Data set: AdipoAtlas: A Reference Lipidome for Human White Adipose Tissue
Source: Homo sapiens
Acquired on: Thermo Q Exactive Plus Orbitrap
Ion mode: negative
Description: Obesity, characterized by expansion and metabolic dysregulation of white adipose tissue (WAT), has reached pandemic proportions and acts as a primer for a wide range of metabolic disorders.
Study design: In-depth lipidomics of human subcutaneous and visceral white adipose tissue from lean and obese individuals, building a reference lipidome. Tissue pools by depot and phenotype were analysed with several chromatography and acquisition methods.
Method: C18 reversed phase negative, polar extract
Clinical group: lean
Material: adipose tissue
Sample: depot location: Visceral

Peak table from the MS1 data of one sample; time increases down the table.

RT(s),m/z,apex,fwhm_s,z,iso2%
222,315.254,1.0e5,13,1,-
222,271.228,5.1e4,24,-,-
222,377.162,1.4e5,11,1,-
222,415.318,5.5e4,11,-,-
222,445.149,3.9e4,13,-,-
223,291.160,7.0e4,11,1,-
224,288.937,8.6e4,11,-,-
225,325.202,3.3e5,12,-,-
225,294.953,1.0e5,49,-,-
226,288.937,8.4e4,3,1,-
227,326.205,5.5e4,12,-,-
227,169.833,7.5e4,154,-,-
230,481.365,3.9e4,11,-,-
233,477.293,7.7e4,11,-,-
236,288.937,8.9e4,4,-,-
238,294.953,1.3e5,14,-,-
239,288.937,8.8e4,5,1,-
239,132.868,1.3e6,4,-,-
240,356.924,4.3e4,26,-,-
241,256.955,1.8e5,344,-,-
242,521.319,5.7e4,11,-,-
242,311.223,5.6e4,12,-,-
243,288.937,9.6e4,5,-,-
246,295.228,1.7e5,14,1,-
246,353.200,7.4e5,12,1,5
246,221.155,8.6e4,10,1,-
246,421.188,8.3e4,9,1,-
247,108.979,6.9e4,10,-,-
247,288.937,8.9e4,4,-,-
249,565.346,4.5e4,11,-,-
253,277.181,7.6e5,10,1,-
253,288.937,8.5e4,6,-,-
253,345.168,8.4e4,9,1,-
254,512.299,3.9e4,13,-,-
256,319.228,1.1e5,12,-,-
257,387.156,4.1e4,8,-,-
258,288.937,8.6e4,4,-,-
259,326.188,2.6e5,5,-,-
259,294.953,1.3e5,23,-,-
260,206.973,9.9e5,60,-,-
260,397.226,3.8e5,12,-,-
261,465.214,4.8e4,12,-,-
261,398.230,8.3e4,11,-,-
262,421.227,2.1e5,13,1,6
262,339.218,1.0e5,10,1,-
263,326.188,5.4e5,4,-,-
263,394.175,7.1e4,15,-,-
263,234.150,6.5e4,10,-,-
264,172.830,4.6e4,95,-,-
264,523.130,4.3e4,16,-,-
265,461.159,1.2e5,15,1,-
265,288.937,8.9e4,6,-,-
265,455.142,4.8e4,13,-,-
266,383.143,5.8e4,12,-,-
266,410.162,4.3e4,13,-,-
268,442.256,4.4e4,11,-,-
268,529.147,6.2e4,16,-,-
269,393.172,3.4e5,17,-,-
269,441.253,2.0e5,11,-,-
269,168.836,4.9e4,180,-,-
270,170.833,6.6e4,185,-,-
273,288.937,1.0e5,9,-,-
274,485.279,1.0e5,11,1,-
274,429.154,5.7e4,11,-,-
274,362.170,3.9e4,8,-,-
276,378.157,4.3e4,10,-,-
276,361.167,2.0e5,11,-,-
278,288.937,9.6e4,5,-,-
280,529.305,5.9e4,10,1,-
280,319.228,5.7e4,12,1,-
281,538.315,1.2e5,16,-,-
286,288.937,1.1e5,9,-,-
286,667.063,7.2e4,18,-,-
290,612.331,4.4e4,12,1,-
290,357.207,3.0e5,10,-,-
290,371.223,1.4e5,9,1,-
291,288.936,9.2e4,3,1,-
292,358.211,7.4e4,10,-,-
292,666.060,1.5e5,18,-,-
294,136.872,6.1e4,87,-,-
294,257.212,5.4e4,16,-,-
295,289.181,5.7e4,10,1,-
296,158.975,1.1e6,36,-,-
297,178.978,1.2e6,2,-,-
297,414.244,2.1e5,11,1,-
297,443.198,1.1e5,15,1,-
297,433.169,9.7e4,15,1,33
297,511.185,5.3e4,13,1,-
298,288.937,1.0e5,9,-,-
298,180.862,4.2e4,56,-,-
298,249.150,1.7e5,9,1,-
298,386.249,9.3e4,11,1,-
300,423.140,5.1e4,16,-,-
301,134.875,5.2e4,56,-,-
301,521.333,4.2e4,10,-,-
302,422.328,6.5e4,11,-,-
304,588.331,3.6e5,13,1,-
304,656.318,4.8e4,12,1,-
304,389.255,8.8e4,10,-,-
305,433.281,8.0e4,10,1,-
305,297.243,1.3e5,18,-,-
306,345.228,9.6e4,10,-,-
307,257.176,1.4e5,10,1,-
307,500.278,1.3e5,11,-,-
308,385.141,7.8e4,12,-,-
308,288.937,1.0e5,4,-,-
311,227.894,4.6e4,29,-,-
311,700.306,4.2e4,15,-,-
312,564.331,7.7e5,15,1,5
312,362.237,4.8e4,11,-,-
312,178.978,1.3e6,4,-,-
313,206.973,9.0e5,12,-,-
313,295.228,1.1e5,13,1,-
314,288.937,9.3e4,10,-,-
314,347.172,6.6e4,10,-,-
315,369.207,7.9e4,11,-,-
315,632.318,9.2e4,16,-,-
316,125.873,7.5e4,73,-,-
316,526.315,6.9e4,15,-,-
316,476.278,4.6e4,12,-,-
317,215.868,1.6e5,73,-,-
318,264.160,4.2e5,31,-,-
318,197.902,4.5e4,73,-,-
319,217.865,1.1e5,71,-,-
319,309.186,8.6e4,10,1,-
319,265.164,6.8e4,30,-,-
320,205.840,6.9e4,65,-,-
320,543.162,5.3e4,13,-,-
321,207.837,6.8e4,28,-,-
321,234.761,6.6e4,66,-,-
321,127.870,5.1e4,33,-,-
321,407.187,2.5e5,13,1,-
321,169.833,6.5e4,68,-,-
321,397.158,4.1e4,13,-,-
322,178.978,1.2e6,3,-,-
322,475.175,1.0e5,14,-,-
322,167.837,7.8e4,86,-,-
325,239.949,7.7e4,159,-,-
325,163.897,4.3e4,74,-,-
329,271.228,6.4e4,11,1,-
330,178.978,1.1e6,5,-,-
330,337.206,7.3e5,10,1,-
331,299.259,1.0e5,13,1,-
331,358.260,6.9e4,9,-,-
332,405.193,9.8e4,9,1,-
333,288.937,1.1e5,17,-,-
333,328.098,6.5e4,9,-,-
334,307.195,6.9e4,9,-,-
334,243.953,4.8e4,152,-,-
335,230.766,7.3e4,71,-,-
337,172.958,5.1e4,8,-,-
337,388.253,9.8e4,10,-,-
339,372.276,4.9e5,10,1,3
339,232.764,7.7e4,70,-,-
339,269.212,4.7e4,27,-,-
340,362.247,8.9e4,10,1,35
341,374.328,6.2e4,11,-,-
341,108.979,4.1e4,9,-,-
342,387.156,1.0e5,10,1,-
343,178.978,1.1e6,7,-,-
344,416.375,5.7e5,12,1,-
349,288.937,1.1e5,20,-,-
350,299.259,7.8e4,10,-,-
352,388.343,4.7e5,11,1,-
352,608.318,1.3e5,14,1,-
352,590.347,6.8e4,13,1,-
352,540.331,9.6e5,13,1,5
352,134.865,8.3e5,30,-,-
353,178.978,1.2e6,7,-,-
353,676.306,5.6e4,15,1,-
356,178.978,1.1e6,7,-,-
357,381.232,4.2e5,10,1,6
357,449.219,6.0e4,10,-,-
357,509.288,9.3e4,10,1,-
363,178.978,1.0e6,4,-,-
363,271.228,8.4e4,12,-,-
365,255.233,6.9e4,15,1,-
367,134.865,8.0e5,7,-,-
367,386.197,3.2e5,9,1,-
367,447.352,4.0e4,12,-,-
370,573.390,9.2e5,13,1,5
370,641.378,1.3e5,11,1,-
370,709.365,4.9e4,11,1,-
370,572.384,6.9e4,12,-,-
371,425.258,2.3e5,9,1,-
371,567.350,7.0e4,12,1,-
372,566.346,2.8e5,12,-,-
373,360.276,1.1e5,9,1,-
374,473.283,1.7e5,10,1,-
377,178.978,1.2e6,9,-,-
377,480.309,7.7e4,12,-,-
377,469.284,1.2e5,9,1,-
378,609.322,1.5e5,13,1,-
378,670.289,6.6e4,15,1,-
378,666.277,5.1e4,14,-,-
378,592.293,4.7e4,11,-,-
378,485.338,4.6e4,10,-,-
378,738.276,6.1e4,16,1,-
379,269.212,7.3e4,11,-,-
380,530.302,9.2e4,15,1,-
380,470.349,4.5e4,13,-,-
381,676.306,2.5e5,15,1,-
381,744.293,1.0e5,15,-,-
381,598.290,6.9e4,15,1,31
381,806.264,5.8e4,11,-,-
381,374.291,8.2e5,9,1,3
381,608.318,5.1e5,15,-,-
381,364.263,1.2e5,10,1,36
381,812.281,5.3e4,15,-,-
382,687.412,8.0e4,10,1,-
382,281.249,6.5e4,16,-,-
382,513.310,5.6e4,9,1,-
383,206.973,8.4e5,85,-,-
385,178.978,1.1e6,8,-,-
387,736.138,5.2e4,11,1,-
391,178.978,1.2e6,9,-,-
393,513.368,5.8e4,11,-,-
394,158.978,5.7e5,29,-,-
394,641.378,5.3e5,13,-,-
394,321.210,2.3e5,9,1,-
394,709.365,2.3e5,14,1,-
394,625.352,3.9e4,13,1,-
394,563.361,9.5e4,15,1,36
394,631.349,7.0e4,13,1,28
394,699.337,4.5e4,13,-,-
394,839.323,4.2e4,15,-,-
394,576.399,4.0e4,10,-,-
396,642.381,1.6e5,15,1,-
396,771.336,6.1e4,13,-,-
396,567.350,3.7e5,15,1,-
396,572.384,3.0e5,14,-,-
396,575.396,2.7e5,13,-,-
396,372.275,1.2e5,9,1,-
396,777.353,1.0e5,13,1,-
396,221.025,9.1e4,343,-,-
396,703.348,7.4e4,13,-,-
396,845.340,5.9e4,15,-,-
396,635.337,5.0e4,15,1,-
398,566.346,1.2e6,16,-,-
398,702.321,5.8e4,16,-,-
400,634.334,1.5e5,15,-,-
400,178.978,1.1e6,10,-,-
400,485.338,1.8e5,12,1,-
402,478.294,7.3e4,12,1,-
402,376.262,8.6e4,9,1,-
404,134.865,8.8e5,39,-,-
404,386.291,4.4e5,10,1,-
410,178.978,9.4e5,4,-,-
412,356.924,5.6e4,31,-,-
413,134.865,8.7e5,9,-,-
415,178.978,9.1e5,4,-,-
416,168.836,4.9e4,79,-,-
418,178.978,9.1e5,5,-,-
418,134.865,8.5e5,6,-,-
419,271.228,7.3e4,10,1,-
422,301.217,1.3e5,9,-,-
422,178.978,8.7e5,92,-,-
422,134.865,8.5e5,5,-,-
423,592.323,4.4e4,15,1,-
425,524.336,2.9e5,18,1,6
425,387.156,5.5e4,9,-,-
425,134.865,8.4e5,3,-,-
427,134.865,8.8e5,4,-,-
429,355.285,8.9e4,9,-,-
429,285.207,5.8e4,10,-,-
432,134.865,8.8e5,5,-,-
432,436.283,9.8e4,11,1,-
434,134.865,8.7e5,5,-,-
438,390.268,9.8e4,9,1,-
438,356.924,5.5e4,59,-,-
438,134.865,9.2e5,5,-,-
438,653.406,3.7e5,9,1,-
439,526.351,9.3e4,18,-,-
442,465.301,6.2e4,8,1,-
442,134.865,9.4e5,5,-,-
442,550.352,8.1e4,15,1,-
443,520.850,5.5e4,106,-,-
444,449.327,4.4e4,18,-,-
445,692.402,8.3e4,8,-,-
445,718.417,4.2e4,9,1,-
446,656.425,3.7e5,9,1,5
446,701.427,2.2e5,9,1,-
446,693.394,5.5e4,8,1,-
446,134.865,9.1e5,8,-,-
446,712.839,4.4e4,74,-,-
447,655.422,8.5e5,9,-,-
447,691.398,1.7e5,9,-,-
447,462.299,5.4e4,12,-,-
448,554.346,4.3e4,12,-,-
449,388.307,5.2e4,10,-,-
453,134.865,9.0e5,7,-,-
453,583.256,7.3e4,10,-,-
453,552.367,5.8e4,20,-,-
454,304.914,2.4e5,462,-,-
454,560.886,4.8e4,78,-,-
454,344.281,4.0e4,10,-,-
455,316.948,7.7e5,178,-,-
455,498.916,4.6e4,79,-,-
456,146.966,1.1e5,204,-,-
456,598.855,5.0e4,79,-,-
456,191.946,1.2e5,443,-,-
456,444.891,4.1e4,99,-,-
457,644.851,7.8e4,77,-,-
457,424.912,7.1e4,114,-,-
457,288.937,1.1e5,119,-,-
457,530.867,7.7e4,78,-,-
457,572.852,7.2e4,74,-,-
458,492.899,6.1e4,78,-,-
459,134.865,9.0e5,5,-,-
459,316.948,7.7e5,18,-,-
459,718.856,4.5e4,61,-,-
459,576.312,4.0e4,11,-,-
462,575.308,1.3e5,9,-,-
463,297.243,7.1e4,9,-,-
466,356.130,8.2e4,9,-,-
467,134.865,9.4e5,9,-,-
467,158.977,8.3e5,6,-,-
469,172.958,5.5e4,7,-,-
470,243.953,4.7e4,85,-,-
470,465.322,1.6e5,12,1,-
473,327.233,7.1e5,8,1,-
473,134.865,9.2e5,8,-,-
473,395.220,5.9e4,7,-,-
475,134.865,9.5e5,5,-,-
475,370.296,5.3e4,11,-,-
477,310.931,7.0e5,265,-,-
477,271.228,9.5e4,26,-,-
478,695.416,1.5e5,7,1,-
478,393.214,7.0e4,9,-,-
480,331.221,6.3e4,8,1,-
480,655.125,4.0e4,11,-,-
481,337.275,1.9e5,9,1,-
481,415.192,6.1e4,9,-,-
481,429.120,4.3e4,9,-,-
481,649.108,3.9e4,12,-,-
482,587.138,6.3e4,11,1,-
482,451.163,5.0e4,10,-,-
482,435.185,4.7e4,11,-,-
483,134.865,9.7e5,7,-,-
483,383.175,4.0e4,9,-,-
483,387.197,6.9e4,9,1,34
483,519.150,4.9e4,12,-,-
484,697.432,2.9e5,8,1,11
484,382.145,1.1e5,11,1,-
484,743.438,6.7e4,8,1,-
484,134.865,9.4e5,4,-,-
484,253.217,1.3e5,11,1,-
485,158.975,9.0e5,19,-,-
485,733.409,5.8e4,9,1,34
489,158.977,8.1e5,6,-,-
489,568.362,3.3e5,17,1,7
490,636.350,5.2e4,15,1,-
491,134.865,9.5e5,7,-,-
492,467.338,4.0e4,8,-,-
492,406.273,5.5e4,10,-,-
494,416.302,1.4e5,9,-,-
495,134.865,1.0e6,15,-,-
495,569.166,5.5e4,10,-,-
496,371.220,1.3e5,9,1,-
496,637.153,6.2e4,8,1,-
496,501.178,7.3e4,10,-,-
496,299.259,4.5e4,10,-,-
497,432.161,4.8e4,8,-,-
497,433.191,7.6e4,10,-,-
497,485.201,4.8e4,8,-,-
498,439.208,7.3e4,10,1,-
498,437.212,4.1e4,11,-,-
499,433.332,6.5e4,9,-,-
502,656.885,4.3e4,23,-,-
503,504.864,9.2e4,26,-,-
503,718.856,4.6e4,22,-,-
503,438.874,3.9e4,31,-,-
504,508.876,1.6e5,26,-,-
504,228.903,5.0e4,32,-,-
504,588.837,3.9e4,26,-,-
504,440.889,2.1e5,267,-,-
504,588.898,9.8e4,26,-,-
504,650.868,9.7e4,24,-,-
504,644.851,6.8e4,23,-,-
504,712.839,5.1e4,22,-,-
505,447.312,4.3e4,8,1,-
506,430.860,4.4e4,10,-,-
506,514.893,3.2e5,110,-,-
506,582.881,2.1e5,25,-,-
506,279.244,4.2e4,10,-,-
507,576.864,1.3e5,24,1,39
507,297.243,1.0e5,11,-,-
511,134.865,9.5e5,8,-,-
513,419.274,5.1e4,13,-,-
514,409.191,8.9e4,9,1,-
515,329.249,2.4e5,8,1,-
515,347.220,5.9e4,10,1,-
515,558.333,4.1e4,12,-,-
516,134.865,9.9e5,7,-,-
516,636.350,2.3e5,14,-,-
516,349.242,1.4e5,9,1,-
516,704.337,1.0e5,15,1,-
516,477.178,9.4e4,10,-,-
516,613.153,9.4e4,13,1,-
516,545.166,8.5e4,10,-,-
